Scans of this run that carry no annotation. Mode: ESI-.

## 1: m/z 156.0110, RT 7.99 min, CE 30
|| m/z || rel_int ||
|| 78.972 || 3 ||
|| 79.979 || 3 ||
|| 92.049 || 51 ||
|| 156.011 || 100 ||

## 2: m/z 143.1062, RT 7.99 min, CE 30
|| m/z || rel_int ||
|| 83.446 || 51 ||
|| 134.021 || 46 ||
|| 143.107 || 100 ||

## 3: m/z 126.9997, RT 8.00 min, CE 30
|| m/z || rel_int ||
|| 92.509 || 100 ||
|| 116.437 || 95 ||

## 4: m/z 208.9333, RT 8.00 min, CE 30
|| m/z || rel_int ||
|| 84.989 || 7 ||
|| 127.000 || 100 ||
|| 141.015 || 21 ||
|| 172.957 || 6 ||
|| 173.808 || 6 ||
|| 191.056 || 10 ||
|| 202.996 || 8 ||

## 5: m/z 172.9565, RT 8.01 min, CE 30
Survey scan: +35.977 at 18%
|| m/z || rel_int ||
|| 154.946 || 100 ||
|| 172.956 || 20 ||

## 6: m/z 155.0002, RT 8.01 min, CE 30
|| m/z || rel_int ||
|| 72.991 || 100 ||
|| 81.970 || 16 ||
|| 94.979 || 20 ||

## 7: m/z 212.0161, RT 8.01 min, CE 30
|| m/z || rel_int ||
|| 92.049 || 32 ||
|| 136.042 || 26 ||
|| 141.000 || 37 ||
|| 146.096 || 52 ||
|| 148.112 || 100 ||
|| 156.011 || 25 ||

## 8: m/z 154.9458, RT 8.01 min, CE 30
|| m/z || rel_int ||
|| 72.991 || 9 ||
|| 73.028 || 2 ||
|| 73.731 || 1 ||
|| 154.946 || 100 ||

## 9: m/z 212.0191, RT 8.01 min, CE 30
|| m/z || rel_int ||
|| 92.049 || 32 ||
|| 134.026 || 6 ||
|| 136.042 || 24 ||
|| 141.000 || 36 ||
|| 146.096 || 50 ||
|| 148.112 || 100 ||
|| 156.011 || 24 ||

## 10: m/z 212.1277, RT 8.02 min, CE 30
|| m/z || rel_int ||
|| 92.049 || 38 ||
|| 134.027 || 5 ||
|| 136.042 || 26 ||
|| 141.000 || 29 ||
|| 146.096 || 50 ||
|| 148.112 || 100 ||
|| 156.011 || 23 ||

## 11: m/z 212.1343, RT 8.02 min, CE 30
|| m/z || rel_int ||
|| 92.049 || 33 ||
|| 134.027 || 5 ||
|| 136.042 || 23 ||
|| 141.000 || 33 ||
|| 146.096 || 49 ||
|| 148.112 || 100 ||
|| 156.011 || 21 ||

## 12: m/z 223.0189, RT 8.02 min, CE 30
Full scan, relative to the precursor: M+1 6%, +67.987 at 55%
|| m/z || rel_int ||
|| 141.015 || 100 ||

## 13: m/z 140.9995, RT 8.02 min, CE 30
|| m/z || rel_int ||
|| 80.467 || 95 ||
|| 104.036 || 100 ||
|| 111.267 || 98 ||

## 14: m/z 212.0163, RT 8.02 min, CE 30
|| m/z || rel_int ||
|| 92.049 || 30 ||
|| 134.027 || 6 ||
|| 136.042 || 20 ||
|| 141.000 || 31 ||
|| 146.096 || 48 ||
|| 148.112 || 100 ||
|| 156.011 || 21 ||

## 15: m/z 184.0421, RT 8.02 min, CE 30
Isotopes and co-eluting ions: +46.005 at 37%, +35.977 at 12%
|| m/z || rel_int ||
|| 76.968 || 5 ||
|| 94.979 || 2 ||
|| 165.888 || 1 ||
|| 166.032 || 13 ||
|| 184.042 || 100 ||

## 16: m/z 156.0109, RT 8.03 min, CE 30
|| m/z || rel_int ||
|| 78.972 || 2 ||
|| 79.980 || 3 ||
|| 92.049 || 46 ||
|| 156.011 || 100 ||

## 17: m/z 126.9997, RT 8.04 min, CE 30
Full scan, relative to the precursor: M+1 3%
|| m/z || rel_int ||
|| 85.427 || 100 ||

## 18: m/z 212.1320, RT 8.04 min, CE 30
|| m/z || rel_int ||
|| 92.049 || 30 ||
|| 134.026 || 6 ||
|| 136.042 || 26 ||
|| 141.000 || 34 ||
|| 146.096 || 45 ||
|| 148.112 || 100 ||
|| 156.011 || 23 ||

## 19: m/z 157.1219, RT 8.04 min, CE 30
|| m/z || rel_int ||
|| 75.007 || 14 ||
|| 89.023 || 2 ||
|| 93.052 || 5 ||
|| 98.938 || 20 ||
|| 111.080 || 2 ||
|| 113.095 || 3 ||
|| 113.925 || 57 ||
|| 157.122 || 100 ||

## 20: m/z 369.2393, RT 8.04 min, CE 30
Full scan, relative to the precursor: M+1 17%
|| m/z || rel_int ||
|| 82.324 || 78 ||
|| 102.270 || 78 ||
|| 123.175 || 80 ||
|| 135.067 || 88 ||
|| 146.852 || 80 ||
|| 170.253 || 100 ||
|| 202.037 || 83 ||

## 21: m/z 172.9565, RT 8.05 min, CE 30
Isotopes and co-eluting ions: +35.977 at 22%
|| m/z || rel_int ||
|| 154.946 || 100 ||
|| 172.956 || 20 ||

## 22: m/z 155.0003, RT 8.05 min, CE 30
|| m/z || rel_int ||
|| 72.991 || 100 ||
|| 104.392 || 14 ||
|| 135.848 || 13 ||

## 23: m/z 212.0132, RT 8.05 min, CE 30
|| m/z || rel_int ||
|| 92.049 || 26 ||
|| 134.027 || 5 ||
|| 136.042 || 21 ||
|| 141.000 || 39 ||
|| 146.096 || 49 ||
|| 148.112 || 100 ||
|| 156.011 || 19 ||

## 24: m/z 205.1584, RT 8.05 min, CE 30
|| m/z || rel_int ||
|| 79.873 || 2 ||
|| 156.804 || 1 ||
|| 162.892 || 2 ||
|| 202.998 || 2 ||
|| 205.159 || 100 ||

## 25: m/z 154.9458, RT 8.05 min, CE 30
|| m/z || rel_int ||
|| 72.991 || 7 ||
|| 73.028 || 1 ||
|| 105.371 || 1 ||
|| 105.696 || 1 ||
|| 111.775 || 1 ||
|| 154.946 || 100 ||

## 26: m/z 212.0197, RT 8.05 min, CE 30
|| m/z || rel_int ||
|| 92.049 || 31 ||
|| 134.026 || 5 ||
|| 136.042 || 22 ||
|| 141.000 || 34 ||
|| 146.096 || 44 ||
|| 148.112 || 100 ||
|| 156.011 || 23 ||

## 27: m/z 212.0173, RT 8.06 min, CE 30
|| m/z || rel_int ||
|| 92.049 || 37 ||
|| 134.027 || 6 ||
|| 136.042 || 25 ||
|| 141.000 || 37 ||
|| 146.096 || 55 ||
|| 148.112 || 100 ||
|| 156.011 || 27 ||

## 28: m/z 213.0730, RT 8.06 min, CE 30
|| m/z || rel_int ||
|| 92.049 || 2 ||
|| 93.052 || 2 ||
|| 136.042 || 1 ||
|| 137.045 || 1 ||
|| 141.000 || 1 ||
|| 142.004 || 2 ||
|| 147.100 || 5 ||
|| 148.112 || 1 ||
|| 149.115 || 11 ||
|| 156.011 || 1 ||
|| 157.014 || 1 ||
|| 213.077 || 100 ||

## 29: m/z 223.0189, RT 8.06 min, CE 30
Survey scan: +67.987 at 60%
|| m/z || rel_int ||
|| 141.015 || 100 ||
|| 141.052 || 3 ||

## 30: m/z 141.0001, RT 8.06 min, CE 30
|| m/z || rel_int ||
|| 76.990 || 67 ||
|| 79.884 || 71 ||
|| 82.058 || 86 ||
|| 82.940 || 79 ||
|| 83.874 || 86 ||
|| 90.123 || 71 ||
|| 93.928 || 68 ||
|| 95.867 || 68 ||
|| 96.968 || 77 ||
|| 113.951 || 72 ||
|| 121.051 || 78 ||
|| 124.007 || 75 ||
|| 128.013 || 74 ||
|| 137.979 || 100 ||

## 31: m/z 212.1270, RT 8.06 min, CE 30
|| m/z || rel_int ||
|| 92.049 || 31 ||
|| 134.027 || 7 ||
|| 136.042 || 28 ||
|| 141.000 || 32 ||
|| 146.096 || 50 ||
|| 148.112 || 100 ||
|| 156.011 || 24 ||
|| 212.123 || 10 ||

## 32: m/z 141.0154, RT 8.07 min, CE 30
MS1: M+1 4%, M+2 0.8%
|| m/z || rel_int ||
|| 76.713 || 76 ||
|| 108.264 || 79 ||
|| 133.918 || 100 ||

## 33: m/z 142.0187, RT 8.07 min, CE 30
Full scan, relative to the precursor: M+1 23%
|| m/z || rel_int ||
|| 88.653 || 84 ||
|| 99.972 || 100 ||

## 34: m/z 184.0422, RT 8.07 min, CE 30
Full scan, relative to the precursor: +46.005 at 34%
|| m/z || rel_int ||
|| 76.968 || 7 ||
|| 94.979 || 2 ||
|| 145.897 || 1 ||
|| 145.941 || 1 ||
|| 166.032 || 13 ||
|| 182.027 || 3 ||
|| 184.042 || 100 ||

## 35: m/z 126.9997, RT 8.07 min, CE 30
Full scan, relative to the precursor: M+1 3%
|| m/z || rel_int ||
|| 93.280 || 82 ||
|| 104.563 || 84 ||
|| 106.117 || 88 ||
|| 108.378 || 100 ||
|| 112.137 || 89 ||

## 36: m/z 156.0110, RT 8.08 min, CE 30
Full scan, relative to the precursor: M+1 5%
|| m/z || rel_int ||
|| 78.972 || 2 ||
|| 79.980 || 2 ||
|| 92.049 || 48 ||
|| 156.011 || 100 ||

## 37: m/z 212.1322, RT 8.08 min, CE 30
|| m/z || rel_int ||
|| 92.049 || 32 ||
|| 136.042 || 24 ||
|| 141.000 || 33 ||
|| 146.096 || 49 ||
|| 148.112 || 100 ||
|| 156.011 || 24 ||

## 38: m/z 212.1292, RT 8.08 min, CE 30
|| m/z || rel_int ||
|| 92.049 || 30 ||
|| 134.027 || 6 ||
|| 136.042 || 24 ||
|| 141.000 || 32 ||
|| 146.096 || 47 ||
|| 148.112 || 100 ||
|| 156.011 || 22 ||

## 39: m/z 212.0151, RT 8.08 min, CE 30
|| m/z || rel_int ||
|| 92.049 || 34 ||
|| 134.027 || 6 ||
|| 136.042 || 29 ||
|| 141.000 || 36 ||
|| 146.096 || 49 ||
|| 148.112 || 100 ||
|| 156.011 || 24 ||

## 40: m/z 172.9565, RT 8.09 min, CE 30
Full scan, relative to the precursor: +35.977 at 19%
|| m/z || rel_int ||
|| 154.946 || 100 ||
|| 172.956 || 21 ||

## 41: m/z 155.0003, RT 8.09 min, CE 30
|| m/z || rel_int ||
|| 72.992 || 100 ||
|| 73.028 || 12 ||
|| 80.171 || 14 ||
|| 84.559 || 16 ||
|| 105.238 || 14 ||
|| 105.450 || 14 ||

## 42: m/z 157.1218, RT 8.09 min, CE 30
|| m/z || rel_int ||
|| 75.007 || 13 ||
|| 91.113 || 2 ||
|| 93.052 || 4 ||
|| 98.938 || 14 ||
|| 113.925 || 65 ||
|| 153.193 || 3 ||
|| 157.122 || 100 ||

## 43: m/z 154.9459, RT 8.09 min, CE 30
|| m/z || rel_int ||
|| 72.992 || 9 ||
|| 73.856 || 1 ||
|| 87.261 || 1 ||
|| 89.203 || 1 ||
|| 154.946 || 100 ||

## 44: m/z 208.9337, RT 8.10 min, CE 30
|| m/z || rel_int ||
|| 127.000 || 100 ||
|| 141.016 || 21 ||
|| 166.983 || 9 ||
|| 191.056 || 8 ||
|| 202.985 || 7 ||
|| 203.004 || 6 ||

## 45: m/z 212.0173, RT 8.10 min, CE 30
|| m/z || rel_int ||
|| 92.049 || 34 ||
|| 134.027 || 7 ||
|| 136.042 || 24 ||
|| 141.000 || 33 ||
|| 146.096 || 47 ||
|| 148.112 || 100 ||
|| 156.011 || 22 ||
|| 212.014 || 7 ||

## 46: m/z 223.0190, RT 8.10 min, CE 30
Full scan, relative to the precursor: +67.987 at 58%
|| m/z || rel_int ||
|| 99.005 || 3 ||
|| 141.015 || 100 ||

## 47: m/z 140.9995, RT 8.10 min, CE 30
|| m/z || rel_int ||
|| 79.435 || 85 ||
|| 92.765 || 93 ||
|| 93.151 || 100 ||
|| 96.915 || 91 ||
|| 122.888 || 90 ||
|| 140.999 || 94 ||

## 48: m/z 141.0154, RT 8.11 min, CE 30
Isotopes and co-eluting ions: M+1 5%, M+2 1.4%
|| m/z || rel_int ||
|| 71.670 || 77 ||
|| 77.518 || 100 ||
|| 81.271 || 82 ||
|| 100.665 || 79 ||

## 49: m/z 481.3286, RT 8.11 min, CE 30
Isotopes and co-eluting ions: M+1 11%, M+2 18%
|| m/z || rel_int ||
|| 70.946 || 76 ||
|| 82.946 || 70 ||
|| 132.952 || 86 ||
|| 149.869 || 89 ||
|| 182.133 || 76 ||
|| 201.160 || 98 ||
|| 273.958 || 86 ||
|| 283.106 || 79 ||
|| 424.801 || 100 ||

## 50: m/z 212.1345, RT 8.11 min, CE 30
|| m/z || rel_int ||
|| 92.049 || 34 ||
|| 134.027 || 5 ||
|| 136.042 || 22 ||
|| 141.000 || 32 ||
|| 146.096 || 43 ||
|| 148.112 || 100 ||
|| 156.011 || 21 ||
|| 212.136 || 7 ||

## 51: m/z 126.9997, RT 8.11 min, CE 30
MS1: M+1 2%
|| m/z || rel_int ||
|| 88.903 || 100 ||

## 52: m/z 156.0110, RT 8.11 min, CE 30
|| m/z || rel_int ||
|| 78.972 || 2 ||
|| 79.979 || 2 ||
|| 92.049 || 42 ||
|| 156.011 || 100 ||

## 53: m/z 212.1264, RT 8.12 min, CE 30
|| m/z || rel_int ||
|| 92.049 || 38 ||
|| 134.027 || 6 ||
|| 136.042 || 22 ||
|| 141.000 || 32 ||
|| 146.096 || 47 ||
|| 148.112 || 100 ||
|| 156.011 || 18 ||

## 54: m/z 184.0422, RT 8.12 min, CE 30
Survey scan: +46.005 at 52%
|| m/z || rel_int ||
|| 76.968 || 6 ||
|| 94.979 || 2 ||
|| 118.859 || 1 ||
|| 119.055 || 1 ||
|| 166.032 || 12 ||
|| 182.026 || 2 ||
|| 184.042 || 100 ||

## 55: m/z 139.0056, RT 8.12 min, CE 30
|| m/z || rel_int ||
|| 96.959 || 100 ||
|| 133.593 || 6 ||
|| 139.005 || 14 ||

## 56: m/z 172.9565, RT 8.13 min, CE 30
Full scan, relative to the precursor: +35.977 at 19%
|| m/z || rel_int ||
|| 154.946 || 100 ||
|| 172.956 || 20 ||

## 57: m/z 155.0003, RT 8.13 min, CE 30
|| m/z || rel_int ||
|| 72.992 || 100 ||
|| 89.933 || 12 ||

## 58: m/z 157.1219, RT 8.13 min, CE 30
|| m/z || rel_int ||
|| 75.007 || 16 ||
|| 89.023 || 4 ||
|| 93.052 || 5 ||
|| 96.975 || 3 ||
|| 97.930 || 3 ||
|| 98.938 || 21 ||
|| 113.096 || 3 ||
|| 113.925 || 78 ||
|| 114.933 || 3 ||
|| 157.122 || 100 ||

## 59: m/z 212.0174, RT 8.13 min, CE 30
|| m/z || rel_int ||
|| 92.049 || 32 ||
|| 136.042 || 22 ||
|| 141.000 || 33 ||
|| 146.096 || 49 ||
|| 148.112 || 100 ||
|| 156.011 || 21 ||

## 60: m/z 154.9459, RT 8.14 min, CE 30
|| m/z || rel_int ||
|| 70.039 || 1 ||
|| 71.981 || 1 ||
|| 72.992 || 11 ||
|| 73.028 || 2 ||
|| 84.064 || 1 ||
|| 102.031 || 1 ||
|| 154.946 || 100 ||

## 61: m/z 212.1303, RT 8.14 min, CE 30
|| m/z || rel_int ||
|| 92.049 || 34 ||
|| 134.026 || 6 ||
|| 136.042 || 24 ||
|| 141.000 || 35 ||
|| 146.096 || 48 ||
|| 148.112 || 100 ||
|| 156.011 || 23 ||
|| 212.133 || 6 ||

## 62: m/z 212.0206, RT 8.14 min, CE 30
|| m/z || rel_int ||
|| 92.049 || 36 ||
|| 134.026 || 6 ||
|| 136.042 || 23 ||
|| 141.000 || 32 ||
|| 146.096 || 50 ||
|| 148.112 || 100 ||
|| 156.011 || 26 ||

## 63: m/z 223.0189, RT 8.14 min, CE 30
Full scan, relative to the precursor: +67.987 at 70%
|| m/z || rel_int ||
|| 141.015 || 100 ||
|| 141.051 || 3 ||

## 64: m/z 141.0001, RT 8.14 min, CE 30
|| m/z || rel_int ||
|| 71.745 || 100 ||
|| 81.022 || 88 ||
|| 94.332 || 97 ||

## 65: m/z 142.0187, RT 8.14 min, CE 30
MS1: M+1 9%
|| m/z || rel_int ||
|| 96.919 || 79 ||
|| 121.029 || 100 ||

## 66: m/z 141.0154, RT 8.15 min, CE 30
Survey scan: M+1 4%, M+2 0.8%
|| m/z || rel_int ||
|| 72.788 || 77 ||
|| 83.281 || 82 ||
|| 127.113 || 100 ||

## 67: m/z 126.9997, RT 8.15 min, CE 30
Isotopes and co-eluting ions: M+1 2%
|| m/z || rel_int ||
|| 80.113 || 93 ||
|| 85.867 || 82 ||
|| 87.978 || 82 ||
|| 100.052 || 100 ||
|| 100.923 || 98 ||
|| 102.050 || 98 ||
|| 106.015 || 89 ||
|| 113.116 || 82 ||

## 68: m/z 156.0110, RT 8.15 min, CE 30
|| m/z || rel_int ||
|| 78.972 || 2 ||
|| 79.980 || 2 ||
|| 92.049 || 46 ||
|| 156.011 || 100 ||

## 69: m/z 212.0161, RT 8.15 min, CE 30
|| m/z || rel_int ||
|| 92.049 || 30 ||
|| 134.027 || 5 ||
|| 136.042 || 22 ||
|| 141.000 || 32 ||
|| 146.096 || 48 ||
|| 148.112 || 100 ||
|| 156.011 || 21 ||
|| 212.014 || 7 ||

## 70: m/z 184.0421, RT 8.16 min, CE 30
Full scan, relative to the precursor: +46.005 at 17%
|| m/z || rel_int ||
|| 76.968 || 5 ||
|| 78.984 || 1 ||
|| 85.933 || 1 ||
|| 94.979 || 2 ||
|| 100.884 || 1 ||
|| 166.032 || 10 ||
|| 182.026 || 2 ||
|| 184.042 || 100 ||

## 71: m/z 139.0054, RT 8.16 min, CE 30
|| m/z || rel_int ||
|| 95.230 || 4 ||
|| 96.958 || 100 ||
|| 122.990 || 5 ||
|| 139.005 || 17 ||

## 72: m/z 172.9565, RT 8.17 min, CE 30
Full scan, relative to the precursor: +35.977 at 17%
|| m/z || rel_int ||
|| 154.946 || 100 ||
|| 172.957 || 19 ||

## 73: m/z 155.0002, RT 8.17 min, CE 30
|| m/z || rel_int ||
|| 72.991 || 100 ||
|| 73.028 || 20 ||
|| 95.878 || 12 ||

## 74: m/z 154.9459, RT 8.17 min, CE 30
|| m/z || rel_int ||
|| 72.991 || 11 ||
|| 73.028 || 1 ||
|| 94.979 || 1 ||
|| 154.946 || 100 ||

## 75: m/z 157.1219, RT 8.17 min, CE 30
|| m/z || rel_int ||
|| 75.007 || 19 ||
|| 89.023 || 3 ||
|| 92.049 || 3 ||
|| 98.938 || 19 ||
|| 113.925 || 84 ||
|| 157.122 || 100 ||

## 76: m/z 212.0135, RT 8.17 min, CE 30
|| m/z || rel_int ||
|| 92.049 || 32 ||
|| 134.027 || 5 ||
|| 136.042 || 24 ||
|| 141.000 || 33 ||
|| 146.096 || 51 ||
|| 148.112 || 100 ||
|| 156.011 || 26 ||

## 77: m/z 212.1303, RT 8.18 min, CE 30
|| m/z || rel_int ||
|| 92.049 || 30 ||
|| 134.027 || 5 ||
|| 136.042 || 24 ||
|| 141.000 || 33 ||
|| 146.096 || 49 ||
|| 148.112 || 100 ||
|| 156.011 || 25 ||

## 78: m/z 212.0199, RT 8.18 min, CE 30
|| m/z || rel_int ||
|| 92.049 || 29 ||
|| 134.026 || 5 ||
|| 136.042 || 19 ||
|| 141.000 || 29 ||
|| 146.096 || 46 ||
|| 148.112 || 100 ||
|| 156.011 || 23 ||

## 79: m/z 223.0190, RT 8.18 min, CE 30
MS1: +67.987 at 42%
|| m/z || rel_int ||
|| 141.015 || 100 ||

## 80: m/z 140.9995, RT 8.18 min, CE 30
|| m/z || rel_int ||
|| 75.925 || 75 ||
|| 76.091 || 86 ||
|| 78.947 || 76 ||
|| 82.115 || 74 ||
|| 84.949 || 71 ||
|| 88.049 || 84 ||
|| 90.056 || 71 ||
|| 95.950 || 69 ||
|| 99.132 || 83 ||
|| 113.040 || 100 ||
|| 115.903 || 72 ||
|| 118.128 || 76 ||
|| 121.992 || 77 ||

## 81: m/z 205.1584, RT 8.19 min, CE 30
|| m/z || rel_int ||
|| 75.621 || 1 ||
|| 79.712 || 1 ||
|| 91.992 || 1 ||
|| 93.345 || 1 ||
|| 124.252 || 1 ||
|| 125.697 || 1 ||
|| 127.711 || 1 ||
|| 162.892 || 4 ||
|| 205.158 || 100 ||

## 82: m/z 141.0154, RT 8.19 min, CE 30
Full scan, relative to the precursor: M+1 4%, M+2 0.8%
|| m/z || rel_int ||
|| 82.618 || 94 ||
|| 91.631 || 80 ||
|| 103.633 || 100 ||
|| 114.230 || 89 ||

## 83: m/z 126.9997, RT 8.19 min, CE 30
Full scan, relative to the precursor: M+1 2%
|| m/z || rel_int ||
|| 79.401 || 97 ||
|| 93.875 || 100 ||

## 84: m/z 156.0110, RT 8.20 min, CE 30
|| m/z || rel_int ||
|| 79.979 || 4 ||
|| 92.049 || 49 ||
|| 156.011 || 100 ||

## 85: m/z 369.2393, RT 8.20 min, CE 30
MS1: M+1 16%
|| m/z || rel_int ||
|| 83.754 || 59 ||
|| 94.425 || 59 ||
|| 95.633 || 53 ||
|| 103.459 || 49 ||
|| 113.755 || 51 ||
|| 139.149 || 58 ||
|| 151.732 || 65 ||
|| 201.396 || 100 ||
|| 280.258 || 54 ||
|| 359.482 || 58 ||

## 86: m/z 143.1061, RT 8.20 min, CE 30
|| m/z || rel_int ||
|| 77.948 || 28 ||
|| 143.106 || 100 ||

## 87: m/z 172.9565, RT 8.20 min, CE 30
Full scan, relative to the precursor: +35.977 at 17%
|| m/z || rel_int ||
|| 154.946 || 100 ||
|| 172.956 || 19 ||

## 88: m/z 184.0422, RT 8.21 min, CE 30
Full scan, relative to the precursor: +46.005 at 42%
|| m/z || rel_int ||
|| 76.968 || 7 ||
|| 94.979 || 2 ||
|| 166.031 || 11 ||
|| 182.027 || 5 ||
|| 184.042 || 100 ||

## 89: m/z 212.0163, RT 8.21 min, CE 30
|| m/z || rel_int ||
|| 92.049 || 30 ||
|| 134.027 || 6 ||
|| 136.042 || 23 ||
|| 141.000 || 35 ||
|| 146.096 || 48 ||
|| 148.112 || 100 ||
|| 156.011 || 21 ||

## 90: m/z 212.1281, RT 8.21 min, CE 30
|| m/z || rel_int ||
|| 92.049 || 29 ||
|| 93.033 || 5 ||
|| 134.026 || 6 ||
|| 136.042 || 23 ||
|| 141.000 || 29 ||
|| 146.096 || 49 ||
|| 148.112 || 100 ||
|| 156.011 || 21 ||

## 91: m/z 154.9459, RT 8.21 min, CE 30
|| m/z || rel_int ||
|| 72.992 || 11 ||
|| 73.689 || 1 ||
|| 76.969 || 1 ||
|| 154.946 || 100 ||

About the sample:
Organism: Homo sapiens
Instrument: Thermo Q Exactive Plus Orbitrap
Study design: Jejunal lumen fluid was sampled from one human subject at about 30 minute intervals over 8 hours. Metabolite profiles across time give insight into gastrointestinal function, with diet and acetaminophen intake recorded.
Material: jejunum lumen supernatant
Time: time point 19
Method: CSH, negative mode
Sample: factor: Time point 19
Project: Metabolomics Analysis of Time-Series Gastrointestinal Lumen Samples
